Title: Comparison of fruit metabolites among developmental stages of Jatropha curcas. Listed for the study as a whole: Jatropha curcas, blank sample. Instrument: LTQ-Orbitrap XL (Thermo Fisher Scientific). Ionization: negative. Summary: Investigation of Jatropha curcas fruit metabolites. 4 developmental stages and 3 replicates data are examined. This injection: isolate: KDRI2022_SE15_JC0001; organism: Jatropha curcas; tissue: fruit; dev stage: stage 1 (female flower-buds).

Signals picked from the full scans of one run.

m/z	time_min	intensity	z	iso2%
933.061	20.17	8.9e5	1	17
484.038	20.17	7.9e5	2	-
539.212	20.17	6.8e5	1	-
568.071	20.17	5.4e5	-	-
697.211	20.17	5.2e5	1	-
801.078	20.17	4.4e5	1	13
641.051	20.17	4.3e5	2	-
570.068	20.17	3.1e5	-	-
351.129	20.17	2.6e5	-	-
169.014	20.17	2.5e5	-	-
438.931	20.17	2.0e5	-	-
585.218	20.17	1.6e5	-	-
969.585	20.17	1.5e5	-	-
467.249	20.17	1.4e5	-	-
534.212	20.20	5.9e5	-	-
720.659	20.20	2.0e5	2	-
1053.085	20.20	2.0e5	1	-
1137.089	20.23	8.1e5	1	18
568.041	20.23	2.8e5	2	-
873.116	20.23	2.6e5	-	-
621.203	20.23	2.0e5	-	-
789.114	20.26	8.7e5	2	-
645.122	20.26	5.6e5	1	30
780.109	20.26	4.8e5	2	-
958.254	20.26	4.0e5	1	-
1219.298	20.26	3.9e5	1	-
829.114	20.26	2.9e5	1	-
1172.694	20.26	2.3e5	-	-
1094.692	20.26	1.5e5	-	-
871.120	20.26	1.4e5	-	-
669.166	20.29	9.7e5	1	-
858.112	20.29	6.2e5	2	-
867.118	20.29	5.2e5	2	-
577.134	20.29	4.6e5	1	-
715.172	20.29	3.8e5	1	-
511.239	20.29	1.6e5	-	-
1131.590	20.29	1.6e5	-	-
497.259	20.29	1.5e5	-	-
461.166	20.32	7.4e5	1	-
1047.086	20.32	3.8e5	2	-
1038.081	20.32	2.8e5	2	-
735.156	20.32	2.6e5	-	-
672.025	20.32	2.2e5	2	-
585.043	20.35	1.2e6	2	-
1125.591	20.35	5.4e5	1	-
617.114	20.35	5.1e5	1	-
593.150	20.35	3.4e5	1	-
580.029	20.35	2.2e5	2	-
452.030	20.35	2.1e5	2	-
797.047	20.35	1.9e5	1	-
1165.084	20.35	1.6e5	-	-
861.063	20.38	5.1e5	1	17
534.212	20.38	5.1e5	1	-
337.093	20.38	3.0e5	-	-
815.057	20.38	2.9e5	1	-
527.179	20.38	1.6e5	-	-
1114.589	20.38	1.5e5	-	-
639.155	20.41	1.1e6	1	-
671.276	20.41	3.4e5	1	-
576.126	20.41	2.8e5	2	-
720.158	20.41	2.6e5	-	-
981.084	20.41	1.7e5	1	-
1105.090	20.44	1.1e6	-	-
433.207	20.44	7.5e5	1	-
1087.256	20.44	4.9e5	1	-
153.019	20.44	2.7e5	-	-
997.078	20.44	2.5e5	1	-
1234.190	20.44	1.9e5	2	-
742.285	20.46	2.7e5	-	-
613.145	20.46	2.1e5	1	69
601.119	20.46	1.9e5	-	-
835.302	20.46	1.5e5	-	-
1458.243	20.46	1.4e5	2	-
510.088	20.49	4.1e5	-	-
429.153	20.49	2.7e5	-	-
393.176	20.49	2.4e5	-	-
1119.242	20.52	4.2e5	2	-
357.061	20.52	4.2e5	1	-
1447.237	20.52	2.6e5	2	-
537.088	20.52	2.0e5	1	-
1316.835	20.52	2.0e5	1	-
429.082	20.52	1.7e5	-	-
447.110	20.52	1.4e5	-	-
895.163	20.55	3.0e5	-	-
1244.302	20.55	2.8e5	1	28
1459.246	20.55	2.4e5	2	-
581.114	20.55	1.7e5	-	-
931.169	20.55	1.6e5	1	28
895.232	20.55	1.5e5	1	-
447.102	20.58	4.0e5	1	-
447.082	20.58	3.2e5	-	-
1223.188	20.58	3.1e5	2	-
1235.196	20.58	2.5e5	2	-
999.138	20.58	2.4e5	2	-
1177.246	20.58	2.3e5	1	-
1011.148	20.58	2.2e5	2	-
787.600	20.58	1.7e5	-	-
563.049	20.61	9.3e5	2	-
385.114	20.61	1.9e5	-	-
775.150	20.61	1.7e5	1	-
447.073	20.61	1.4e5	-	-
333.025	20.63	5.3e5	1	-
861.063	20.63	4.1e5	-	-
565.155	20.63	3.6e5	1	-
1106.092	20.63	3.1e5	1	-
781.125	20.63	2.2e5	-	-
1030.139	20.63	1.7e5	1	-
577.155	20.63	1.3e5	-	-
551.038	20.66	1.1e6	2	-
965.089	20.66	4.2e5	1	-
466.027	20.66	2.0e5	-	-
1146.688	20.66	1.6e5	-	-
697.211	20.69	4.4e5	1	-
925.094	20.69	4.3e5	1	16
475.033	20.69	2.6e5	2	-
570.068	20.69	2.5e5	1	-
1025.234	20.69	2.5e5	1	20
440.928	20.69	2.4e5	1	-
797.104	20.69	2.0e5	-	-
926.243	20.69	2.0e5	-	-
652.044	20.69	1.6e5	-	-
1001.110	20.72	4.4e5	1	17
693.296	20.72	3.3e5	1	-
806.089	20.72	2.4e5	2	-
703.302	20.72	2.1e5	1	-
613.111	20.72	1.7e5	-	-
1028.067	20.72	1.6e5	2	-
1109.094	20.72	1.6e5	1	21
479.249	20.72	1.5e5	-	-
461.166	20.75	6.8e5	1	-
1261.105	20.75	6.6e5	1	30
801.078	20.75	4.6e5	1	-
630.049	20.75	4.2e5	2	-
563.140	20.75	3.2e5	1	-
1119.079	20.75	2.1e5	1	23
704.056	20.75	2.1e5	2	-
287.150	20.75	2.0e5	-	-
864.189	20.75	1.6e5	2	-
1134.586	20.75	1.6e5	-	-
451.087	20.78	1.2e6	1	-
307.139	20.78	9.8e5	-	-
1147.074	20.78	6.5e5	1	16
1087.052	20.78	6.2e5	1	24
564.027	20.78	2.3e5	-	-
543.022	20.78	1.9e5	2	-
542.033	20.78	1.8e5	2	-
456.200	20.78	1.6e5	-	-
600.026	20.78	1.5e5	2	-
1389.134	20.81	5.0e5	2	-
755.239	20.81	4.6e5	1	-
300.192	20.81	2.4e5	-	-
509.223	20.81	2.0e5	-	-
1147.575	20.81	1.6e5	2	-
605.041	20.81	1.5e5	2	-
748.292	20.84	1.6e5	-	-
1254.188	20.86	6.1e5	2	-
1478.238	20.86	6.0e5	2	-
1244.302	20.86	2.0e5	1	-
493.110	20.86	1.6e5	-	-
671.055	20.86	1.5e5	1	-
1343.794	20.89	7.0e5	1	-
449.098	20.89	6.6e5	-	-
931.169	20.89	6.0e5	1	26
510.088	20.89	5.9e5	1	-
357.061	20.89	4.7e5	1	-
1115.162	20.89	1.7e5	1	51
785.192	20.89	1.4e5	1	-
1156.187	20.89	1.4e5	-	-
952.214	20.92	8.8e5	1	18
969.085	20.92	6.3e5	1	21
484.039	20.92	2.5e5	2	-
1235.199	20.92	2.0e5	1	-
447.076	20.92	1.8e5	-	-
1415.167	20.94	9.9e5	1	50
819.198	20.94	8.2e5	1	12
371.098	20.94	7.1e5	1	-
512.226	20.94	2.2e5	-	-
1290.126	20.94	1.6e5	2	-
393.176	20.97	1.0e6	1	-
1397.157	20.97	3.9e5	1	44
129.056	20.97	2.6e5	-	-
429.153	20.97	2.3e5	-	-
1379.144	20.97	1.9e5	1	-
742.285	20.97	1.8e5	-	-
1406.665	20.97	1.4e5	1	-
831.088	21.00	1.1e6	1	10
587.139	21.00	5.7e5	1	-
465.103	21.00	2.6e5	1	-
479.082	21.00	2.3e5	-	-
781.182	21.00	2.0e5	-	-
1191.118	21.00	1.8e5	2	-
613.145	21.00	1.4e5	-	-
1323.105	21.03	7.6e5	1	27
1182.112	21.03	2.2e5	2	-
1057.069	21.03	2.1e5	-	-
330.138	21.03	1.6e5	-	-
630.049	21.03	1.4e5	2	-
661.049	21.06	1.2e6	2	-
1145.086	21.06	6.2e5	2	-
652.043	21.06	6.1e5	2	-
451.022	21.06	3.7e5	2	-
1136.079	21.06	2.6e5	1	-
684.051	21.06	2.1e5	2	-
476.040	21.06	1.7e5	-	-
1136.582	21.06	1.7e5	2	-
1244.596	21.06	1.4e5	-	-
1066.075	21.09	9.3e5	2	-
377.181	21.09	1.8e5	-	-
1129.060	21.09	1.5e5	-	-
965.088	21.12	1.1e6	1	-
785.213	21.12	1.1e6	1	10
831.218	21.12	5.2e5	1	-
433.171	21.12	3.0e5	1	-
495.150	21.12	2.2e5	-	-
1135.073	21.12	1.5e5	-	-
465.521	21.15	1.1e6	1	-
481.098	21.15	3.4e5	1	-
593.014	21.15	1.7e5	-	-
1361.120	21.18	3.2e5	2	-
463.217	21.18	2.1e5	-	-
1136.208	21.18	2.0e5	-	-
787.128	21.18	1.7e5	-	-
1262.632	21.18	1.6e5	2	-
823.075	21.21	7.8e5	1	22
1352.115	21.21	5.1e5	2	-
877.083	21.21	3.4e5	2	-
1343.111	21.21	3.4e5	2	-
1271.134	21.21	2.4e5	2	-
1262.132	21.21	2.2e5	1	-
953.090	21.21	2.0e5	-	-
1416.587	21.21	1.9e5	-	-
1334.105	21.21	1.8e5	1	-
983.099	21.21	1.4e5	1	-
627.156	21.21	1.4e5	-	-
506.033	21.23	2.4e5	2	-
1433.093	21.26	7.9e5	2	-
937.094	21.26	4.6e5	1	20
468.043	21.26	3.5e5	2	-
456.014	21.26	2.8e5	-	-
544.252	21.26	1.7e5	-	-
1424.089	21.29	5.0e5	2	-
1415.082	21.29	3.7e5	2	-
1316.177	21.29	2.5e5	1	26
166.998	21.29	2.4e5	-	-
501.018	21.29	2.0e5	2	-
1142.124	21.29	1.4e5	-	-
958.063	21.32	1.1e6	2	-
1442.099	21.32	3.6e5	2	-
617.113	21.32	2.2e5	-	-
1284.761	21.32	1.4e5	-	-
1397.070	21.32	1.4e5	2	-
949.559	21.35	6.3e5	1	-
393.547	21.35	5.9e5	-	-
1111.109	21.35	4.0e5	1	15
1003.044	21.35	3.1e5	1	34
649.103	21.35	2.9e5	-	-
555.051	21.35	2.2e5	2	-
577.155	21.35	1.9e5	-	-
1187.037	21.35	1.4e5	1	80
925.093	21.38	6.7e5	1	15
355.212	21.38	1.7e5	-	-
1212.122	21.41	9.3e5	2	-
511.108	21.41	9.2e5	1	-
169.014	21.41	4.5e5	-	-
250.072	21.41	3.9e5	-	-
1203.118	21.41	3.1e5	2	-
1457.177	21.41	3.0e5	1	34
973.140	21.41	2.9e5	2	-
457.170	21.41	1.8e5	-	-
1439.167	21.41	1.4e5	-	-
979.212	21.44	8.6e5	1	-
838.212	21.44	6.1e5	1	-
525.079	21.44	4.9e5	1	30
1311.130	21.44	4.2e5	2	-
709.071	21.44	3.8e5	1	63
955.213	21.44	2.2e5	1	-
381.131	21.44	1.8e5	-	-
967.107	21.44	1.7e5	-	-
1194.110	21.44	1.6e5	2	-
1066.076	21.47	1.0e6	2	-
153.019	21.47	3.7e5	-	-
609.145	21.47	2.8e5	1	-
827.093	21.47	1.6e5	2	-
573.033	21.50	4.5e5	2	-
1057.070	21.50	3.7e5	2	-
1102.071	21.50	2.0e5	-	-
319.045	21.53	7.1e5	1	-
564.027	21.53	5.7e5	2	-
1165.586	21.53	5.1e5	1	-
1129.060	21.53	4.9e5	1	17
1201.061	21.53	3.1e5	1	41
365.051	21.53	2.7e5	-	-
539.249	21.53	2.2e5	-	-
1048.064	21.53	1.7e5	2	-
755.203	21.56	1.0e6	1	8
801.208	21.56	6.2e5	1	-
1147.073	21.56	4.8e5	1	18
243.123	21.56	4.2e5	-	-
981.083	21.56	3.2e5	1	-
433.113	21.56	2.7e5	-	-
333.025	21.56	2.0e5	-	-
631.143	21.56	1.6e5	-	-
550.206	21.56	1.4e5	-	-
600.026	21.56	1.4e5	2	-
509.223	21.59	1.1e6	1	-
441.082	21.59	4.8e5	-	-
417.082	21.59	2.1e5	-	-
1128.091	21.59	2.1e5	2	-
476.040	21.63	1.2e6	2	-
319.093	21.63	2.0e5	-	-
869.346	21.63	2.0e5	1	-
747.177	21.63	1.6e5	1	-
207.060	21.66	7.6e5	1	6
952.077	21.66	1.9e5	-	-
923.078	21.66	1.5e5	-	-
391.160	21.69	8.1e5	1	-
568.071	21.69	6.1e5	1	63
697.211	21.69	5.9e5	1	-
377.181	21.69	5.9e5	1	-
901.239	21.69	5.8e5	1	-
440.928	21.69	3.2e5	-	-
1178.428	21.69	2.5e5	-	-
221.045	21.69	2.2e5	-	-
855.233	21.69	1.8e5	-	-
433.207	21.69	1.5e5	-	-
692.093	21.69	1.4e5	-	-
349.105	21.72	5.4e5	-	-
793.329	21.72	3.0e5	1	-
438.931	21.72	2.2e5	-	-
1035.076	21.72	1.9e5	2	-
225.113	21.75	5.8e5	1	-
649.103	21.75	3.9e5	1	-
951.075	21.75	3.5e5	-	-
413.158	21.75	3.0e5	1	-
1255.095	21.75	2.8e5	1	28
641.113	21.78	1.1e6	1	-
567.171	21.78	4.3e5	1	-
653.171	21.78	2.4e5	1	-
627.043	21.78	2.3e5	2	-
1147.370	21.78	1.9e5	1	-
1291.115	21.78	1.6e5	1	-
645.054	21.78	1.4e5	-	-
243.123	21.81	5.6e5	-	-
831.125	21.81	1.7e5	-	-
948.212	21.81	1.5e5	-	-
635.079	21.81	1.4e5	-	-
1187.307	21.84	8.5e5	-	-
519.113	21.84	7.5e5	1	-
942.259	21.84	5.7e5	1	-
629.126	21.84	4.2e5	1	-
566.043	21.84	4.1e5	2	-
813.119	21.84	3.2e5	-	-
171.066	21.84	2.6e5	-	-
833.249	21.84	2.3e5	-	-
544.048	21.84	2.1e5	2	-
815.116	21.84	2.1e5	1	-
559.036	21.84	1.9e5	-	-
1017.208	21.86	6.2e5	1	-
903.330	21.86	3.1e5	-	-
477.139	21.86	2.8e5	1	-
565.119	21.86	2.3e5	1	-
1181.297	21.86	2.0e5	1	-
766.130	21.86	1.7e5	2	-
603.098	21.86	1.5e5	-	-
671.197	21.89	7.4e5	1	-
405.176	21.89	3.9e5	-	-
453.197	21.89	2.6e5	1	-
683.255	21.89	2.4e5	1	-
951.218	21.89	2.1e5	1	-
1019.245	21.91	9.8e5	1	16
999.333	21.91	5.9e5	1	-
190.051	21.91	5.0e5	-	-
953.307	21.91	4.7e5	1	-
622.156	21.91	3.8e5	-	-
501.269	21.91	3.3e5	1	-
916.338	21.91	1.6e5	-	-
603.205	21.91	1.5e5	-	-
1031.208	21.91	1.5e5	-	-
652.131	21.91	1.4e5	-	-
617.150	21.94	9.6e5	1	-
477.103	21.94	8.8e5	1	-
531.244	21.94	8.5e5	1	-
651.067	21.94	7.3e5	1	63
899.180	21.94	6.1e5	1	-
467.074	21.94	6.0e5	1	30
1295.308	21.94	5.7e5	1	-
963.349	21.94	4.3e5	1	-
1212.312	21.94	4.2e5	1	22
1079.255	21.94	3.0e5	2	-
1049.255	21.94	2.2e5	1	-
873.320	21.94	2.0e5	1	-
895.323	21.94	1.8e5	1	-
1333.261	21.97	6.0e5	2	-
1371.716	21.97	5.1e5	2	-
1371.214	21.99	1.1e6	1	21
1155.161	21.99	6.7e5	2	-
939.611	21.99	5.4e5	1	-
769.089	21.99	1.4e5	-	-
169.014	22.02	6.4e5	-	-
823.265	22.02	4.1e5	1	-
